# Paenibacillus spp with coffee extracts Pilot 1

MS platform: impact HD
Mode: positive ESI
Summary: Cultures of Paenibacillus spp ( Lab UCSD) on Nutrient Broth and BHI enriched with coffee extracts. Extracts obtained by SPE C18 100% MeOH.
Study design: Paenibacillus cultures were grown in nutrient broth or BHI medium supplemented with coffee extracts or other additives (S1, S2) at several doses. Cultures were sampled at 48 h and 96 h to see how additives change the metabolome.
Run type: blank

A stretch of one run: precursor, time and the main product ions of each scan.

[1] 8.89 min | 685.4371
167.0281/1%
225.0210/1%
239.0772/1%
284.9921/1%
299.0449/1%
341.0027/1%
355.0588/1%
359.0163/2%
360.0175/1%
361.0169/1%
429.0793/1%
685.4366/100%

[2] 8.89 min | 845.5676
685.4365/8%
800.8030/2%
801.0406/2%
822.2357/51%
822.5669/61%
822.9023/36%
823.2371/21%
823.5742/11%
823.9102/5%
841.5799/32%
841.9177/96%
842.2515/100%
842.5862/60%
842.8066/3%
842.9204/26%
843.0428/3%
843.2485/8%
843.5598/3%
843.7830/2%
843.9365/2%
845.5678/8%

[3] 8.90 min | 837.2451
117.0589/6%
438.2807/7%
438.7763/8%
447.2874/8%
467.3000/7%
496.3257/8%
612.4131/6%
685.4370/35%
686.4415/19%
794.2947/12%
794.5399/9%
794.7880/8%
797.5301/7%
797.7845/8%
798.0356/11%
798.2939/7%
819.5494/8%
819.8111/9%
820.0460/10%
820.3074/12%
820.5541/12%
833.8211/13%
834.0656/20%
834.3113/20%
834.5724/31%
834.8138/13%
835.5562/10%
837.2424/100%

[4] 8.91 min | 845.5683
685.4338/5%
686.4398/3%
798.2889/2%
808.7878/3%
822.2361/44%
822.5710/67%
822.9041/44%
823.2396/21%
823.5746/10%
823.9090/4%
841.5824/31%
841.8160/2%
841.9171/98%
842.0858/3%
842.2516/100%
842.5877/48%
842.9205/19%
843.0664/3%
843.2540/7%
843.5444/3%
843.5790/3%
845.5748/8%

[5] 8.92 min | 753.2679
88.0722/12%
380.2362/8%
409.7596/6%
467.3094/8%
467.8122/5%
496.8235/5%
685.4387/52%
686.4377/38%
723.4825/5%
735.7513/8%
738.5049/14%
738.7558/25%
739.0086/26%
739.2576/20%
739.5040/7%
740.0119/7%
749.5114/8%
749.7700/8%
750.0075/21%
750.1222/5%
750.2557/14%
750.5068/19%
750.7558/38%
751.0084/35%
751.2552/17%
751.5078/20%
751.7545/6%
753.2691/100%

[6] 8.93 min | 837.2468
157.0740/5%
215.1228/5%
438.2829/9%
467.3041/7%
496.3215/5%
554.3669/6%
685.4385/42%
686.4395/12%
777.5372/5%
794.2885/9%
794.5353/10%
795.0344/8%
797.7933/6%
819.5504/7%
819.8087/16%
820.0538/11%
820.3082/14%
820.5492/8%
822.5636/10%
833.5694/9%
833.8297/7%
834.0688/10%
834.3188/22%
834.5653/16%
834.8091/11%
835.3124/11%
835.5673/11%
837.2452/100%

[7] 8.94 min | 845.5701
685.4376/7%
686.4473/3%
822.2368/51%
822.5711/64%
822.9049/46%
823.2388/21%
823.5740/10%
823.9069/3%
841.5826/38%
841.8286/2%
841.9172/100%
842.2526/99%
842.5881/51%
842.7913/2%
842.9205/25%
843.0534/3%
843.2560/8%
843.5477/2%
843.6000/2%
845.5748/6%

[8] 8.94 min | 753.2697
351.2099/7%
409.2565/8%
467.2999/5%
473.9770/5%
474.3056/7%
554.8761/6%
641.9285/5%
685.4400/48%
686.4429/27%
687.4489/9%
735.4960/9%
735.7537/10%
738.5074/13%
738.7551/23%
739.0097/33%
739.2579/16%
749.5164/5%
749.7543/14%
750.0152/16%
750.1019/6%
750.2606/27%
750.5096/46%
750.7545/25%
751.0045/31%
751.2547/18%
751.5061/14%
751.7535/7%
753.2683/100%

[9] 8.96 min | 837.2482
117.0586/7%
157.0949/8%
244.1479/7%
389.2419/7%
438.2766/6%
447.2839/7%
467.2999/7%
505.3282/8%
554.3696/7%
685.4369/46%
686.4421/21%
794.5352/9%
797.5394/6%
798.0363/9%
819.8024/20%
820.0571/11%
820.3032/7%
820.5563/7%
833.5631/10%
833.8270/11%
834.0717/24%
834.3134/26%
834.5715/31%
834.8199/22%
835.0652/14%
835.3033/8%
835.5629/13%
837.2458/100%

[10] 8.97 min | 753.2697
88.0727/8%
380.2367/4%
467.3000/5%
583.4004/4%
685.4406/39%
686.4460/24%
687.4464/6%
725.5013/4%
728.9850/6%
735.5001/8%
735.7533/5%
735.9980/7%
738.5062/21%
738.7539/23%
739.0101/19%
739.2560/13%
739.5025/15%
749.5395/5%
749.7592/6%
750.0132/15%
750.2609/20%
750.5065/26%
750.7562/29%
751.0052/23%
751.2532/16%
751.5024/10%
751.7640/5%
753.2682/100%

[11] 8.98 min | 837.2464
186.1004/10%
409.2610/8%
438.2779/10%
496.3258/9%
525.3489/11%
583.3953/7%
685.4341/41%
686.4401/20%
772.5240/7%
794.5310/14%
794.8000/7%
795.5468/7%
798.0548/7%
801.2937/7%
819.5522/7%
819.8050/16%
820.0536/11%
820.2964/10%
822.5686/9%
833.8245/13%
834.0699/24%
834.3164/33%
834.5685/30%
834.8203/24%
835.0703/23%
835.3083/8%
835.5506/10%
837.2476/100%

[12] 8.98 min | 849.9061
685.4373/41%
686.4383/14%
768.0361/5%
783.7883/5%
805.5421/8%
808.5410/10%
808.7964/16%
809.0419/15%
809.2933/5%
809.5397/5%
821.9186/5%
822.2361/73%
822.5700/100%
822.9049/82%
823.2392/53%
823.5774/41%
823.9066/14%
829.5641/4%
831.0680/6%
831.3100/5%
831.5649/6%
834.3210/7%
834.8071/5%
846.0785/9%
846.3251/8%
846.5682/12%
847.0479/5%
847.2496/5%
